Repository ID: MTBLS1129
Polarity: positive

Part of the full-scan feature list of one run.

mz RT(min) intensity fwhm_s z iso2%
540.553 2.75 3.5e3 4 2 -
581.597 2.75 3.2e3 2 3 -
478.989 2.75 3.1e3 3 - -
447.564 2.75 2.9e3 2 3 -
718.376 2.75 2.6e3 3 - -
563.620 2.75 2.6e3 3 3 -
608.334 2.75 2.6e3 3 2 -
437.237 2.75 1.5e4 3 1 -
538.784 2.75 1.3e4 2 2 -
538.530 2.75 1.1e4 2 2 -
400.585 2.75 5.4e3 2 3 -
415.254 2.75 5.1e3 3 - -
522.777 2.75 4.4e3 3 2 -
431.231 2.75 4.2e3 3 - -
431.028 2.75 3.6e3 2 - -
717.703 2.75 3.5e3 2 1 -
236.073 2.75 3.2e3 8 - -
431.429 2.75 2.6e3 2 - -
300.198 2.76 7.6e3 2 2 -
400.772 2.76 2.8e3 2 - -
514.805 2.76 1.4e4 2 2 -
441.269 2.76 4.1e3 2 - -
525.797 2.76 3.6e3 1 - -
360.238 2.76 3.5e3 3 - -
493.566 2.76 2.7e3 3 3 -
403.255 2.77 3.0e3 3 - -
596.650 2.77 2.8e3 3 3 -
356.187 2.77 2.5e3 2 3 -
241.999 2.78 2.8e3 1 - -
514.916 2.78 3.8e3 2 - -
544.625 2.78 3.6e3 3 3 -
416.197 2.78 2.8e3 1 - -
507.936 2.78 2.8e3 3 3 -
248.223 2.79 1.1e4 2 - -
663.885 2.79 7.2e3 2 2 -
752.891 2.79 6.5e3 3 2 -
274.965 2.79 3.6e3 50 - -
436.762 2.79 3.2e3 2 - -
644.991 2.79 3.1e3 3 3 -
271.920 2.79 3.0e3 3 - -
442.927 2.79 1.2e4 3 3 -
507.263 2.79 5.0e3 3 2 -
441.787 2.79 3.7e3 2 2 -
882.568 2.79 3.4e3 2 1 -
455.575 2.79 2.9e3 3 3 -
387.875 2.79 2.5e3 3 - -
615.299 2.80 1.5e4 2 2 -
239.966 2.80 9.8e3 35 - -
542.287 2.80 9.8e3 3 2 -
257.975 2.80 8.5e3 3 - -
567.797 2.80 4.2e3 3 2 -
423.185 2.80 3.8e3 2 3 -
537.285 2.80 3.6e3 3 - -
245.138 2.80 2.6e3 3 - -
457.200 2.80 6.5e3 3 2 -
756.727 2.80 5.0e3 3 3 -
568.047 2.80 4.2e3 3 - -
794.438 2.80 3.7e3 2 2 -
522.635 2.80 3.4e3 2 3 -
875.443 2.80 3.0e3 2 1 -
577.532 2.80 2.9e3 2 - -
609.294 2.81 1.1e4 2 1 -
305.151 2.81 6.8e3 3 2 -
525.779 2.81 6.8e3 2 - -
700.700 2.81 6.8e3 2 - -
525.527 2.81 6.7e3 2 2 -
443.598 2.81 4.6e3 3 3 -
701.366 2.81 2.6e3 3 - -
701.032 2.81 4.1e3 2 - -
743.394 2.82 2.5e3 3 1 -
648.969 2.82 5.7e3 3 3 -
778.557 2.82 3.6e3 3 1 -
648.803 2.82 2.6e3 2 - -
745.625 2.82 2.6e3 3 - -
686.007 2.83 8.6e3 2 3 -
556.401 2.83 4.3e3 3 - -
463.272 2.83 3.4e3 4 - -
521.787 2.83 3.2e3 3 2 -
686.343 2.83 1.0e4 1 1 -
576.627 2.83 1.0e4 3 3 -
778.757 2.83 6.3e3 3 - -
556.545 2.83 6.1e3 3 - -
778.960 2.83 6.1e3 3 - -
556.830 2.83 5.2e3 3 - -
779.162 2.83 4.9e3 3 - -
779.361 2.83 4.0e3 2 - -
864.430 2.83 2.9e3 3 2 -
589.275 2.83 2.8e3 2 3 -
649.138 2.84 9.4e3 3 3 -
556.689 2.84 6.7e3 3 - -
574.052 2.84 5.1e3 3 2 -
529.332 2.84 3.2e3 2 - -
493.275 2.84 2.7e3 3 - -
509.942 2.84 2.7e3 2 3 -
619.312 2.84 5.0e3 3 - -
814.306 2.84 4.9e3 2 2 -
498.945 2.84 4.7e3 3 3 -
403.526 2.84 4.5e3 2 3 -
604.784 2.84 4.2e3 2 2 -
573.803 2.84 4.1e3 3 2 -
165.045 2.84 4.0e3 35 - -
538.334 2.84 3.1e3 2 - -
555.859 2.84 3.0e3 2 3 -
624.792 2.84 2.9e3 2 2 -
218.977 2.84 2.7e3 3 - -
747.908 2.84 2.6e3 3 2 -
488.224 2.84 2.5e3 3 2 -
376.562 2.85 1.0e4 3 3 -
564.340 2.85 8.8e3 3 2 -
575.334 2.85 6.9e3 3 - -
703.849 2.85 3.6e3 2 2 -
676.476 2.85 2.8e3 3 - -
513.611 2.85 1.2e4 2 3 -
441.269 2.85 6.9e3 3 2 -
575.827 2.85 4.7e3 2 - -
708.298 2.85 3.8e3 2 2 -
769.910 2.85 3.5e3 2 2 -
623.819 2.86 7.6e3 3 2 -
257.975 2.86 8.4e3 3 - -
765.906 2.86 4.9e3 2 2 -
523.590 2.86 3.9e3 2 - -
434.192 2.86 2.6e3 2 - -
565.604 2.87 1.5e4 2 3 -
257.979 2.87 8.4e3 9 - -
594.615 2.87 5.1e3 2 3 -
579.592 2.87 4.7e3 2 3 -
749.171 2.87 4.2e3 3 3 -
394.200 2.87 3.8e3 3 - -
749.002 2.87 3.4e3 3 2 -
636.083 2.87 3.1e3 2 2 -
435.197 2.87 3.1e3 2 - -
434.951 2.87 3.0e3 2 2 -
642.150 2.87 2.5e3 3 - -
416.227 2.87 4.3e3 3 - -
501.604 2.87 3.6e3 2 3 -
603.819 2.87 3.5e3 3 - -
469.500 2.87 3.2e3 2 - -
469.749 2.87 3.0e3 3 - -
554.266 2.87 2.9e3 2 3 -
623.063 2.88 1.2e4 2 2 -
622.813 2.88 8.6e3 2 2 -
436.662 2.88 7.1e3 3 2 -
393.954 2.88 6.3e3 2 - -
785.395 2.88 5.6e3 3 2 -
536.583 2.88 4.5e3 2 3 -
636.333 2.88 4.3e3 2 - -
402.686 2.88 3.8e3 3 2 -
474.911 2.88 3.7e3 3 3 -
402.939 2.88 3.7e3 1 - -
524.938 2.88 3.4e3 2 - -
642.296 2.88 3.3e3 2 - -
471.220 2.88 3.2e3 2 - -
271.920 2.88 3.1e3 5 - -
236.999 2.88 3.1e3 3 - -
632.550 2.88 2.9e3 2 - -
720.378 2.88 2.6e3 3 - -
634.812 2.88 2.5e3 2 - -
520.804 2.89 1.4e4 3 2 -
499.598 2.89 1.3e4 3 3 -
512.245 2.89 4.9e3 2 3 -
516.699 2.89 4.8e3 3 2 -
597.956 2.89 4.7e3 3 - -
717.349 2.89 4.5e3 3 - -
585.283 2.89 4.5e3 2 - -
585.033 2.89 4.4e3 2 2 -
282.907 2.89 4.0e3 17 - -
830.080 2.89 3.2e3 2 3 -
335.875 2.89 2.9e3 2 - -
634.822 2.89 2.8e3 3 2 -
642.441 2.89 2.5e3 3 - -
748.894 2.89 8.0e3 3 2 -
468.430 2.89 3.8e3 3 - -
435.761 2.89 3.4e3 2 2 -
497.727 2.89 3.2e3 2 2 -
735.036 2.89 2.7e3 2 - -
468.630 2.89 2.6e3 3 - -
468.229 2.89 2.6e3 3 - -
598.125 2.90 8.8e3 4 - -
346.508 2.90 3.3e3 3 3 -
519.260 2.90 3.2e3 3 - -
500.281 2.90 1.3e4 2 2 -
717.545 2.90 9.0e3 4 1 -
503.689 2.90 8.7e3 3 - -
504.293 2.90 5.5e3 3 - -
618.573 2.90 5.5e3 2 - -
706.876 2.90 4.4e3 2 - -
706.626 2.90 3.3e3 2 2 -
598.287 2.91 1.4e4 4 3 -
520.332 2.91 1.2e4 2 - -
503.890 2.91 1.2e4 3 - -
504.091 2.91 8.9e3 3 - -
629.609 2.91 8.7e3 3 2 -
512.966 2.91 6.2e3 3 - -
445.007 2.91 5.6e3 2 2 -
629.358 2.91 5.0e3 3 2 -
512.821 2.91 4.2e3 4 - -
896.676 2.91 3.7e3 4 2 -
725.535 2.91 3.2e3 3 - -
725.330 2.91 3.2e3 3 - -
717.743 2.91 1.5e4 3 - -
